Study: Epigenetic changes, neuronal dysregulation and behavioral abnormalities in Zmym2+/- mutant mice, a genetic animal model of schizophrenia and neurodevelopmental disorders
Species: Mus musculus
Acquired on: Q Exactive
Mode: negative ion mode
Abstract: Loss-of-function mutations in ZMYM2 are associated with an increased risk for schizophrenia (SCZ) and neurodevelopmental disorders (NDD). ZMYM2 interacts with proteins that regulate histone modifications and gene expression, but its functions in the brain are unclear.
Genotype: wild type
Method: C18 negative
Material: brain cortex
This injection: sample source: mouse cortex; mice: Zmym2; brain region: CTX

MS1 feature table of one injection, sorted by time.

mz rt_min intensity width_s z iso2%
212.045 0.05 3.0e5 3 - -
212.042 0.06 3.9e5 5 - -
212.106 0.14 4.3e5 7 - -
214.079 0.15 5.4e5 17 - -
212.044 0.18 5.1e5 6 1 -
212.046 0.31 6.6e5 2 - -
214.080 0.31 5.8e5 11 - -
212.101 0.31 4.4e5 1 1 -
212.106 0.31 3.9e5 6 1 -
212.042 0.33 3.6e5 1 - -
94.981 0.34 3.6e5 10 - -
145.052 0.34 3.2e5 1 - -
107.036 0.34 3.1e5 2 - -
171.067 0.34 3.5e5 2 - -
173.083 0.34 3.5e5 2 - -
159.067 0.34 2.9e5 2 - -
213.078 0.35 8.3e5 6 - -
103.920 0.36 7.7e5 12 - -
140.986 0.36 6.8e5 2 - -
146.962 0.36 3.4e5 9 - -
87.925 0.37 6.2e5 12 - -
187.905 0.37 4.3e5 12 - -
140.986 0.38 6.1e5 2 - -
122.976 0.39 6.1e5 4 - -
88.988 0.43 6.3e5 7 - -
180.912 0.43 5.3e5 14 1 -
129.976 0.43 3.9e5 9 - -
208.937 0.43 3.8e5 14 - -
87.008 0.43 3.3e5 13 - -
117.019 0.43 3.2e5 6 - -
143.915 0.43 3.0e5 11 - -
172.991 0.44 1.8e6 10 - -
231.895 0.45 5.8e5 12 - -
181.938 0.45 2.9e5 10 - -
98.956 0.47 8.5e5 2 - -
122.976 0.47 6.5e5 5 - -
117.019 0.47 2.9e5 7 - -
140.986 0.48 7.1e5 5 - -
180.981 0.49 1.4e6 13 - -
122.976 0.49 6.9e5 6 - -
88.988 0.49 6.1e5 5 - -
210.992 0.49 4.2e5 12 - -
152.986 0.49 3.3e5 12 - -
98.956 0.49 8.0e5 4 - -
226.987 0.49 3.8e5 12 1 -
186.970 0.49 3.4e5 10 - -
191.946 0.53 6.0e5 15 - -
225.926 0.53 3.5e5 4 - -
114.989 0.54 1.0e6 3 1 16
156.963 0.54 6.5e5 4 1 18
208.961 0.54 6.0e5 4 - -
305.927 0.54 5.4e5 3 1 -
174.956 0.54 2.1e6 16 - -
164.935 0.54 1.6e6 4 1 15
130.984 0.54 1.4e6 4 1 15
288.936 0.54 1.4e6 3 - -
136.940 0.54 9.4e5 4 1 -
172.994 0.54 9.3e5 3 - -
159.979 0.54 8.6e5 4 1 -
278.915 0.54 6.3e5 3 1 39
302.952 0.54 5.9e5 3 1 16
188.972 0.54 4.2e5 16 - -
270.943 0.54 4.1e5 3 1 28
148.950 0.54 4.0e5 4 1 46
402.916 0.54 3.4e5 3 1 26
227.907 0.54 3.1e5 2 - -
175.968 0.55 2.3e6 4 1 14
286.974 0.55 1.5e6 3 1 28
244.964 0.55 1.1e6 3 1 35
324.897 0.55 5.5e5 3 1 15
322.941 0.55 5.4e5 3 1 29
386.939 0.55 5.1e5 3 1 37
149.937 0.55 5.0e5 4 - -
261.954 0.55 4.6e5 3 1 35
183.917 0.55 3.4e5 3 - -
320.955 0.55 3.4e5 3 1 25
217.878 0.55 3.2e5 3 - -
400.955 0.55 3.2e5 3 1 46
278.944 0.55 2.9e5 3 1 32
341.887 0.55 5.4e5 2 1 14
307.907 0.55 5.1e5 3 1 17
279.912 0.55 3.3e5 3 - -
244.897 0.56 9.2e5 3 - -
303.965 0.56 7.0e5 3 - -
198.904 0.56 4.6e5 3 - -
194.956 0.56 4.0e5 3 - -
147.921 0.56 4.0e5 4 - -
155.893 0.56 3.2e5 4 - -
197.852 0.56 2.9e5 3 - -
259.078 0.57 4.5e5 2 1 16
232.922 0.57 3.8e5 5 1 17
243.956 0.58 3.2e5 2 - -
193.926 0.58 3.6e5 5 - -
162.940 0.58 3.1e5 2 - -
226.966 0.59 2.1e6 2 1 14
225.099 0.59 1.4e6 4 - -
294.953 0.59 8.8e5 2 1 12
362.941 0.59 4.4e5 2 1 14
164.947 0.59 3.8e5 3 - -
378.915 0.59 8.4e5 2 1 20
310.927 0.59 7.1e5 2 1 23
186.929 0.59 5.3e5 4 - -
140.980 0.59 3.7e5 4 - -
240.981 0.59 3.5e5 3 - -
242.939 0.59 3.3e5 2 - -
307.102 0.60 8.1e5 4 1 -
394.889 0.60 6.9e5 2 1 26
281.924 0.60 4.2e5 3 - -
254.917 0.60 3.5e5 3 - -
349.912 0.60 3.4e5 3 - -
202.903 0.60 3.2e5 6 - -
213.085 0.60 2.1e6 4 1 -
241.092 0.60 1.3e6 5 1 -
270.891 0.60 6.2e5 5 - -
365.885 0.60 4.9e5 3 - -
297.898 0.60 3.7e5 4 - -
433.021 0.60 3.3e5 4 - -
393.040 0.60 3.2e5 4 - -
262.918 0.60 3.2e5 5 - -
293.086 0.60 3.0e5 4 - -
213.937 0.60 3.0e5 4 - -
410.864 0.60 3.0e5 3 - -
433.873 0.60 2.9e5 2 - -
145.950 0.61 1.0e6 6 - -
131.082 0.61 9.2e5 5 - -
381.859 0.61 3.7e5 5 - -
346.880 0.61 3.3e5 5 - -
229.059 0.61 7.4e5 4 - -
516.982 0.61 3.2e5 3 - -
173.104 0.62 2.3e6 5 - -
448.995 0.62 4.8e5 4 - -
384.935 0.62 4.2e5 5 - -
532.956 0.62 3.3e5 4 - -
477.001 0.62 3.2e5 4 - -
316.947 0.62 2.2e6 5 - -
720.780 0.62 1.4e6 4 - -
468.896 0.62 8.9e5 4 - -
620.844 0.62 5.6e5 4 - -
704.806 0.62 5.5e5 4 - -
365.034 0.62 4.2e5 4 - -
464.969 0.62 3.4e5 3 - -
409.014 0.62 3.3e5 4 - -
600.943 0.62 2.9e5 4 - -
804.742 0.62 1.0e6 4 1 44
788.768 0.62 5.6e5 4 - -
536.883 0.62 3.5e5 4 - -
802.782 0.62 3.0e5 3 - -
400.909 0.63 1.9e6 5 1 8
482.911 0.63 4.3e5 4 - -
638.817 0.63 3.8e5 4 - -
381.008 0.63 3.6e5 4 - -
821.717 0.63 3.3e5 3 - -
718.822 0.63 3.3e5 4 - -
263.097 0.63 5.1e5 4 - -
560.962 0.63 2.9e5 4 - -
818.757 0.64 4.6e5 3 - -
346.937 0.64 1.8e6 4 1 7
636.818 0.64 1.4e6 4 - -
820.716 0.64 1.4e6 4 - -
552.857 0.64 1.3e6 4 - -
750.770 0.64 1.1e6 3 1 40
414.924 0.64 7.3e5 4 - -
822.714 0.64 6.9e5 3 1 -
566.873 0.64 6.4e5 4 - -
722.779 0.64 4.3e5 4 - -
736.754 0.65 2.3e6 4 1 38
598.820 0.65 2.3e6 3 1 32
582.846 0.65 1.5e6 3 1 22
666.808 0.65 1.4e6 3 1 25
544.849 0.65 7.7e5 3 - -
650.834 0.65 7.4e5 4 - -
834.731 0.65 6.7e5 3 - -
734.796 0.65 6.1e5 4 - -
330.963 0.65 6.0e5 5 - -
596.862 0.65 4.9e5 3 - -
114.990 0.65 4.8e5 4 - -
444.914 0.65 4.6e5 3 - -
680.824 0.65 4.6e5 3 - -
604.775 0.65 4.3e5 3 - -
536.788 0.65 3.7e5 3 - -
672.763 0.65 3.0e5 4 - -
836.730 0.65 3.0e5 3 - -
294.924 0.65 2.6e6 3 1 13
446.872 0.65 2.2e6 3 1 23
614.794 0.65 2.1e6 3 1 42
768.702 0.65 1.9e6 3 1 57
682.782 0.65 1.8e6 3 1 34
430.898 0.65 1.6e6 4 1 17
700.714 0.65 1.6e6 4 1 54
262.976 0.65 1.4e6 4 - -
498.886 0.65 1.3e6 4 - -
698.756 0.65 1.3e6 3 1 53
766.744 0.65 1.2e6 3 1 40
836.690 0.65 1.1e6 4 1 64
630.768 0.65 1.1e6 3 1 48
194.988 0.65 9.9e5 4 - -
784.676 0.65 9.6e5 3 - -
782.718 0.65 9.2e5 3 - -
532.831 0.65 8.6e5 3 - -
528.875 0.65 8.1e5 3 - -
